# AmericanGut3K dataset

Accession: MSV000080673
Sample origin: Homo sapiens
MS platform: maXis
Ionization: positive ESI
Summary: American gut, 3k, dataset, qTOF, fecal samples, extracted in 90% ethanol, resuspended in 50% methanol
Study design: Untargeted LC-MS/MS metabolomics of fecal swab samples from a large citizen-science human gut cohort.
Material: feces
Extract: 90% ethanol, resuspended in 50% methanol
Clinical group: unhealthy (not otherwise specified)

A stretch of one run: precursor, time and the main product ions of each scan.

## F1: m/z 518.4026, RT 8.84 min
81.030(105)|84.045(999)|85.047(125)|98.984(981)|116.994(178)|177.109(93)|181.949(82)|215.091(82)|231.207(82)|241.099(105)|267.170(352)|301.067(93)|389.254(99)|435.356(166)|475.303(99)|477.295(108)|515.355(233)|516.357(463)

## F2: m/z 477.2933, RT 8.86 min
98.984(999)|116.994(90)|267.171(165)|268.179(13)|285.181(16)|365.168(28)|366.164(12)|421.232(47)|422.238(11)|435.360(159)|436.365(36)|437.362(12)|475.300(11)

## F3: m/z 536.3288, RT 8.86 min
87.043(169)|98.984(181)|100.076(184)|184.932(126)|196.913(122)|198.908(999)|243.150(107)|253.040(126)|282.279(541)|283.277(131)|309.104(167)|355.073(157)|365.170(174)|421.229(117)|477.290(229)|499.268(150)|533.363(174)|534.365(112)

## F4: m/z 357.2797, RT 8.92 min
79.054(56)|102.095(65)|135.118(55)|147.120(73)|161.134(53)|175.148(76)|181.122(58)|215.183(53)|229.200(53)|247.169(114)|261.182(119)|293.211(50)|297.236(56)|310.312(65)|339.264(53)|355.257(116)|355.365(56)|357.283(999)

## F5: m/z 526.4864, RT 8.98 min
107.086(85)|139.143(89)|142.020(111)|165.047(104)|224.236(205)|231.136(85)|236.214(85)|236.238(999)|237.239(209)|264.267(126)|283.142(89)|327.203(104)|490.470(177)|508.472(661)|509.478(234)|521.502(95)|523.381(177)|523.611(107)

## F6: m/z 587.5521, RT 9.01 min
87.046(157)|108.085(126)|115.073(97)|117.090(140)|158.121(67)|159.124(62)|160.109(59)|165.130(74)|175.133(73)|215.142(59)|217.068(62)|293.244(78)|410.226(62)|563.393(60)|585.427(85)|585.457(100)|586.043(126)|587.550(999)

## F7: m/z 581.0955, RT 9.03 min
81.032(462)|95.087(155)|117.090(999)|175.135(340)|186.122(318)|198.131(166)|233.171(426)|244.170(332)|273.185(407)|281.278(160)|282.284(351)|296.253(208)|324.287(158)|341.311(152)|447.293(183)|579.247(185)|579.346(177)|579.543(324)

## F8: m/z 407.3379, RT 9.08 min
98.984(999)|101.095(52)|105.070(50)|116.997(122)|141.158(31)|184.121(44)|196.116(42)|239.141(34)|267.149(44)|345.244(38)|350.820(44)|364.054(48)|405.164(149)

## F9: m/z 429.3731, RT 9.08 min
149.099(108)|165.094(534)|166.094(92)|167.075(86)|175.119(103)|191.122(92)|201.126(103)|205.130(162)|215.138(114)|219.137(86)|303.226(99)|317.247(101)|336.324(125)|371.304(123)|427.217(101)|427.299(999)|427.360(167)|429.376(990)

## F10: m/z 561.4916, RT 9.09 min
87.042(17)|124.086(100)|148.882(14)|157.103(15)|213.829(13)|281.295(161)|282.279(951)|283.283(67)|299.308(190)|309.326(172)|310.153(20)|310.311(999)|311.315(77)|327.338(160)|391.204(17)|559.381(90)|559.488(15)|561.487(18)

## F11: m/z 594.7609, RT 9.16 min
81.030(235)|87.044(171)|101.100(124)|115.074(157)|117.091(973)|122.066(113)|146.113(229)|157.103(197)|175.132(999)|176.137(162)|186.126(371)|204.153(111)|215.147(330)|233.173(371)|244.163(126)|273.184(142)|291.216(207)|310.311(134)

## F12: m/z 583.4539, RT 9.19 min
79.063(55)|87.043(133)|94.072(66)|99.077(103)|108.084(91)|115.074(66)|117.090(314)|146.115(205)|175.133(252)|195.149(105)|197.148(84)|215.139(69)|233.174(59)|317.234(69)|580.513(57)|581.421(214)|581.927(105)|583.457(999)

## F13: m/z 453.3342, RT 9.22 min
89.059(81)|98.983(283)|137.081(130)|141.162(68)|178.113(78)|187.014(62)|187.037(999)|188.043(182)|198.183(81)|200.766(62)|215.110(75)|277.094(85)|331.182(62)|395.185(68)|409.317(78)|417.356(68)|437.234(75)|453.332(901)

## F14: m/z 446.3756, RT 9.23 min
139.074(275)|149.028(275)|164.086(190)|165.093(662)|177.091(172)|181.082(190)|189.095(201)|203.105(410)|204.115(212)|205.120(275)|217.119(373)|219.138(176)|386.366(157)|399.235(183)|428.369(999)|429.368(421)|444.299(209)|446.377(765)

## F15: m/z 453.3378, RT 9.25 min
87.045(65)|98.984(638)|116.993(73)|158.127(73)|172.207(78)|185.193(81)|187.036(681)|203.196(91)|213.125(86)|215.255(55)|220.082(70)|313.191(57)|320.191(57)|350.306(55)|391.201(94)|395.386(57)|435.363(104)|453.332(999)

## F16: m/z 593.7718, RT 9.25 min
81.031(593)|87.042(177)|99.078(220)|108.086(210)|115.076(265)|117.089(978)|118.095(172)|175.132(999)|186.126(892)|195.148(165)|204.154(275)|215.145(378)|233.175(729)|234.181(177)|244.162(175)|262.194(167)|291.215(399)|310.311(574)

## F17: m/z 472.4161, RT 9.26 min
86.059(529)|98.983(999)|131.086(52)|163.146(61)|164.079(50)|165.089(50)|167.177(56)|200.157(54)|251.051(123)|259.164(52)|267.165(69)|307.112(59)|351.211(54)|426.386(54)|431.352(92)|435.357(199)|470.329(54)|472.412(316)

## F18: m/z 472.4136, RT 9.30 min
86.060(618)|93.068(47)|98.985(999)|116.994(121)|165.134(49)|182.061(49)|267.175(144)|317.059(58)|341.263(63)|363.172(49)|370.348(56)|385.190(63)|386.388(74)|419.242(49)|428.360(54)|431.344(49)|435.355(238)|470.711(56)

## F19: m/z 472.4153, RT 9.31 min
86.060(558)|98.985(999)|116.995(82)|162.115(46)|169.131(42)|175.055(46)|175.113(93)|267.169(97)|283.263(46)|304.079(55)|336.315(71)|361.800(62)|433.423(47)|434.332(44)|435.358(113)|470.314(58)|470.382(82)|472.417(173)

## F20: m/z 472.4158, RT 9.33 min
86.060(651)|98.983(999)|116.991(121)|198.185(67)|202.102(34)|243.216(36)|245.230(38)|264.269(69)|267.168(99)|329.127(47)|413.348(67)|416.355(44)|425.279(42)|469.355(63)|469.482(40)|470.439(51)|472.416(87)

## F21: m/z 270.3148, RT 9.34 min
85.105(72)|108.088(41)|123.076(54)|131.921(31)|197.092(36)|223.206(31)|270.318(999)

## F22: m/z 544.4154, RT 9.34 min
80.945(71)|133.081(71)|135.090(71)|161.096(80)|165.091(176)|177.078(78)|179.106(223)|249.158(78)|296.243(71)|444.398(999)|445.403(346)|501.131(87)|501.313(80)|525.507(71)|541.377(73)|541.453(71)|542.405(148)|542.504(103)

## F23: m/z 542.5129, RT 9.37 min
87.043(209)|200.121(195)|240.266(121)|252.266(469)|256.267(165)|267.181(123)|270.277(458)|271.281(184)|282.303(107)|284.291(159)|524.508(999)|525.395(200)|525.512(211)|525.760(126)|526.504(123)|540.441(672)|540.528(170)|542.521(768)

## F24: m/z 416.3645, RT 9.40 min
97.100(15)|109.100(12)|122.072(12)|123.077(19)|135.080(13)|138.064(12)|150.067(129)|151.075(689)|152.080(84)|163.114(12)|164.085(29)|165.090(26)|176.083(14)|177.090(81)|191.107(126)|205.119(31)|373.312(13)|416.366(999)

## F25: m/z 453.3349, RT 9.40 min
89.057(40)|98.983(204)|116.997(57)|133.085(37)|140.011(44)|140.083(42)|187.006(50)|187.036(741)|188.038(72)|189.030(35)|193.123(35)|205.047(96)|255.159(67)|267.092(35)|305.130(37)|331.187(44)|435.362(92)|453.333(999)

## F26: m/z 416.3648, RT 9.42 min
122.073(10)|123.081(17)|135.080(9)|137.060(10)|138.070(8)|150.067(80)|151.075(513)|152.080(78)|153.083(8)|163.075(11)|164.083(15)|165.091(15)|176.084(7)|177.091(52)|191.107(120)|192.110(19)|205.122(37)|416.365(999)

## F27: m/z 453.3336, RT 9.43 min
87.048(42)|98.985(97)|99.079(33)|185.098(24)|187.035(793)|188.041(91)|205.052(52)|206.052(23)|239.146(20)|240.829(21)|393.337(24)|394.217(24)|412.355(22)|432.369(28)|435.349(54)|436.366(72)|436.483(28)|453.334(999)

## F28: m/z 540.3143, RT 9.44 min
87.042(225)|270.270(160)|281.291(220)|282.283(999)|283.289(197)|299.306(283)|311.295(154)|463.257(191)|481.279(274)|499.288(163)|517.295(245)|524.505(545)|525.505(208)|537.241(194)|537.540(668)|537.590(214)|538.509(168)|538.542(288)

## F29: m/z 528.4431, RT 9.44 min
84.043(72)|85.102(37)|98.982(45)|100.107(47)|107.066(31)|121.100(30)|131.084(37)|194.847(30)|269.248(30)|273.190(45)|373.170(41)|492.411(31)|493.272(31)|502.066(39)|510.418(35)|526.293(66)|526.478(37)|528.444(999)

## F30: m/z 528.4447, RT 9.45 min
81.069(39)|84.043(36)|126.055(33)|142.087(37)|190.906(30)|196.912(32)|208.912(53)|220.211(30)|248.065(43)|265.269(52)|285.210(38)|446.482(30)|483.409(40)|524.821(46)|526.386(31)|526.425(31)|526.867(31)|528.442(999)
